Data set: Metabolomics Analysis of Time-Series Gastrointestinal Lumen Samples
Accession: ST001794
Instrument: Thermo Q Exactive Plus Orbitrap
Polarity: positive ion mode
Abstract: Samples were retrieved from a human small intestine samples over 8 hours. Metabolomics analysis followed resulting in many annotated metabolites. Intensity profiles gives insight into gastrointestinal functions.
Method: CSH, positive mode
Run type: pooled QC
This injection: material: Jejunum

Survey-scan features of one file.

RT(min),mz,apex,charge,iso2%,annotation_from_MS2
2.98,367.2832,1.1e6,1,-,
3.01,546.4023,8.9e6,1,6,
3.01,518.3707,8.3e6,1,6,C27H52NO8+
3.01,523.3261,3.9e6,1,5,
3.01,588.4493,1.6e6,1,9,
3.01,602.4650,1.1e6,1,9,
3.04,473.4330,4.6e6,1,5,
3.04,487.4487,3.6e6,1,5,
3.04,430.3656,1.7e6,-,-,
3.04,250.1788,1.5e6,1,-,
3.05,431.3858,3.2e7,1,4,
3.05,228.1967,1.3e7,1,1,C13H26NO2+
3.05,408.3099,1.0e7,1,3,
3.05,244.1917,5.4e6,1,-,C13H26NO3+
3.05,226.1810,3.5e6,1,-,C13H24NO2+
3.05,270.2438,2.3e6,1,-,C16H32NO2+
3.05,459.4175,1.2e6,1,-,
3.07,367.2831,5.5e7,1,3,
3.07,345.3012,1.7e7,1,3,
3.07,362.3278,9.2e6,1,3,C20H44NO4+
3.07,711.5773,5.5e6,1,8,
3.07,714.6083,5.5e6,1,10,
3.07,719.5634,5.4e6,1,12,
3.07,327.2905,5.3e6,1,-,C20H39O3+
3.07,741.5454,3.8e6,1,10,
3.07,742.6396,2.3e6,1,10,
3.07,435.2708,1.5e6,1,-,
3.07,718.5666,1.2e6,-,-,
3.07,713.6115,1.1e6,-,-,
3.11,186.0588,3.4e6,-,-,
3.17,130.1595,4.3e6,-,-,C8H20N+
3.19,284.2959,2.2e6,1,-,
3.19,490.2850,1.2e6,1,-,
3.20,381.3012,4.5e7,1,4,C23H41O4+
3.20,141.0009,5.0e6,-,-,
3.20,474.3150,1.8e6,-,-,
3.20,140.0687,1.1e6,-,-,
3.21,421.2937,2.3e8,1,4,
3.21,399.3119,1.0e7,1,4,C23H43O5+
3.21,437.2679,5.2e6,1,8,
3.21,479.2529,2.4e6,1,29,
3.22,416.3387,2.5e8,1,4,C23H46NO5+
3.22,339.2907,3.1e7,1,3,C21H39O3+
3.22,819.5992,1.3e7,1,15,
3.22,489.2816,4.9e6,-,-,
3.22,845.5966,3.0e6,1,16,
3.22,1225.8912,2.0e6,1,28,
3.23,444.3699,8.5e6,1,4,
3.23,149.0239,3.1e6,-,-,
3.23,500.4326,1.5e6,1,-,
3.23,486.4171,1.2e6,1,-,
3.26,436.3437,1.5e7,1,4,
3.26,130.1595,4.9e6,-,-,C8H20N+
3.26,492.4066,3.9e6,1,7,
3.27,310.3117,1.4e6,1,-,
3.28,332.2937,1.4e6,-,-,
3.29,186.0588,4.7e6,1,6,
3.29,236.0726,3.3e6,1,3,
3.29,362.2380,1.5e6,1,-,
3.29,321.2113,1.2e6,1,-,
3.29,339.2220,1.2e6,1,-,
3.30,327.2283,8.3e6,1,2,
3.30,379.3197,2.9e6,1,-,
3.30,603.4685,1.8e6,1,-,
3.30,609.4856,1.2e6,1,-,
3.30,140.0687,1.1e6,1,-,
3.32,381.2990,1.2e7,1,4,
3.32,149.0239,6.0e6,-,-,C8H5O3+
3.32,975.7825,1.3e6,-,-,
3.32,393.2914,1.1e6,1,-,
3.32,449.2866,2.6e6,1,-,
3.37,336.3274,1.3e6,1,-,C22H41NO [M+H]+
3.46,149.0239,4.1e6,-,-,C8H5O3+
3.48,141.0009,4.9e6,1,-,
3.51,391.2856,2.1e8,1,4,
3.51,436.3435,1.2e8,1,5,
3.51,149.0239,4.4e7,1,-,C8H5O3+
3.51,478.3907,4.2e7,1,6,
3.51,413.2676,4.2e7,1,4,
3.51,492.4064,3.0e7,1,7,
3.51,464.3750,8.0e6,1,5,
3.51,435.3233,5.0e6,-,-,
3.51,279.1601,4.2e6,1,-,
3.51,429.2417,3.3e6,1,5,
3.51,422.3278,2.0e6,1,-,C25H44NO4+
3.51,450.3592,1.6e6,1,-,
3.51,798.5910,1.5e6,1,-,
3.51,167.0344,1.4e6,-,-,
3.51,803.5464,2.4e7,1,15,
3.51,610.4336,2.3e6,1,-,C34H60NO8+
3.54,371.3170,4.3e6,1,6,Di(2-ethylhexyl) adipate; C22H42O4 [M+H]+
3.54,416.3750,4.1e6,1,4,
3.54,388.3436,1.2e6,1,-,C22H46NO4+
3.57,636.4627,3.9e6,1,7,C33H67NO8P+
3.57,360.3273,1.8e6,1,-,C24H42NO+
3.64,368.4265,2.5e6,1,5,
3.74,141.0009,5.0e6,1,-,
3.75,149.0239,5.0e6,-,-,C8H5O3+
3.75,476.3307,1.3e6,1,-,
3.75,560.4250,1.1e6,1,-,
3.76,338.3430,7.1e7,1,3,C22H44NO+
3.76,360.3250,2.8e7,1,3,
3.76,675.6789,1.6e7,1,12,C44H87N2O2+
3.76,383.4010,5.0e6,1,-,
3.76,697.6610,4.1e6,1,10,
3.76,382.3806,1.5e6,1,-,
3.88,149.0239,3.8e6,-,-,C8H5O3+
3.89,740.5256,3.5e6,1,13,
3.90,149.0239,3.6e6,-,-,C8H5O3+
3.90,297.2801,1.8e6,1,-,
3.91,419.3172,2.6e6,1,-,
3.96,141.0010,5.2e6,1,-,
3.99,441.2993,1.1e6,-,-,
4.02,939.6001,1.7e6,1,20,
4.02,955.5742,1.2e6,1,28,
4.03,934.6448,1.1e6,1,23,
4.07,599.4307,3.8e6,1,10,
4.08,397.3843,1.3e6,1,-,
4.09,388.3588,2.2e6,1,5,C26H46NO+
4.17,716.5258,2.5e6,1,12,
4.17,149.0240,1.4e6,-,-,C8H5O3+
4.17,712.5544,1.1e6,1,17,
4.19,141.0010,5.1e6,1,-,
4.32,149.0239,1.7e6,-,-,C8H5O3+
4.34,479.3726,3.7e7,1,5,
4.34,474.4172,1.8e7,1,5,DG 24:0; C27H52O5 [M+NH4]+
4.34,935.7564,1.0e7,1,19,
4.34,502.4484,1.0e7,1,5,
4.34,439.3797,6.4e6,1,6,C27H51O4+
4.34,257.2121,5.5e6,1,-,C15H29O3+
4.34,558.5115,2.4e6,1,7,
4.34,547.3604,2.1e6,1,7,
4.34,495.3465,1.8e6,1,8,
4.34,544.4958,1.8e6,1,7,
4.34,457.3906,1.3e6,1,-,
4.35,149.0239,1.9e6,-,-,C8H5O3+
4.39,141.0010,5.1e6,-,-,
4.45,731.5964,1.4e6,1,15,C44H79N2O6+
4.46,149.0239,1.7e6,-,-,C8H5O3+
4.46,447.3485,1.1e6,1,-,
4.48,226.9523,1.3e6,1,-,
4.55,736.5371,1.2e6,1,10,
4.58,714.5705,3.4e6,1,14,C44H76NO6+
4.58,149.0239,1.5e6,-,-,C8H5O3+
4.58,731.5963,1.2e6,1,12,
4.65,780.5573,2.7e6,1,-,C44H78NO8P [M+H]+
4.75,782.5732,2.7e6,1,14,
4.79,141.0010,5.0e6,1,-,
4.82,756.5573,3.3e6,1,12,C42H78NO8P [M+H]+
4.82,703.5780,1.9e6,1,11,
4.88,149.0240,1.9e6,-,-,C8H5O3+
4.89,376.3969,2.1e6,1,-,
4.89,828.5551,1.3e6,1,18,
4.90,806.5732,2.2e7,1,17,C46H81NO8P+
4.90,782.5730,3.2e6,1,13,
4.91,716.5701,6.9e6,1,12,HexCer 34:1;O3; C40H77NO9 [M+H]+
4.91,738.5521,3.2e6,1,11,
4.91,698.5595,2.0e6,1,12,HexCer 34:2;O2; C40H75NO8 [M+H]+
4.91,706.5411,8.0e6,1,11,C38H76NO8P [M+H]+
4.92,141.0010,5.3e6,-,-,
4.92,214.1017,1.1e6,-,-,
4.94,369.3531,1.2e7,1,4,C27H45+
4.94,149.0239,2.3e6,1,-,C8H5O3+
4.94,832.5892,1.2e6,1,14,C48H82NO8P [M+H]+
4.97,732.5570,7.7e6,1,12,
5.04,782.5730,2.3e7,1,13,
5.04,804.5550,3.2e6,1,-,
5.06,414.2713,1.1e6,-,-,
5.11,808.5905,2.6e6,1,13,
5.11,848.5424,1.7e6,1,14,
5.13,780.5545,1.0e7,1,-,C42H80NNaO8P+
5.14,717.5934,1.6e8,1,10,SM 35:1;O2; C40H81N2O6P [M+H]+
5.14,758.5725,1.4e8,1,13,C42H81NO8P+
5.14,739.5753,2.2e7,1,-,C40H81N2O6P [M+Na]+
5.14,760.0646,1.9e6,1,-,
5.14,1497.1402,1.8e6,1,40,
5.14,179.3949,1.6e6,-,-,
5.14,189.6396,1.4e6,-,-,
5.14,184.0741,1.2e6,-,-,
5.14,1456.1614,1.4e6,1,42,
5.15,740.0767,1.7e6,1,-,
5.16,741.5822,2.2e6,1,-,
5.17,536.1676,5.7e6,1,29,
5.17,807.5638,2.1e6,1,-,
5.24,214.1024,1.1e6,1,-,
5.27,149.0241,1.4e6,-,-,C8H5O3+
5.31,784.5886,9.5e6,1,13,
5.36,414.2713,1.4e6,1,-,
5.39,413.2679,5.1e6,-,-,
5.40,149.0239,1.6e6,-,-,C8H5O3+
5.42,226.9523,1.5e6,-,-,
5.43,717.5936,1.4e6,1,15,
5.44,141.0010,5.2e6,1,-,
5.44,397.3844,3.3e6,1,6,
5.44,772.5885,1.8e6,1,12,C43H82NO8P [M+H]+
5.47,540.5373,1.3e6,1,10,C34H70NO3+
5.47,731.6092,1.1e6,1,12,C41H84N2O6P+
5.54,436.3438,9.4e6,1,5,
5.54,795.5155,2.0e6,1,15,
5.54,149.0239,2.3e6,1,-,C8H5O3+
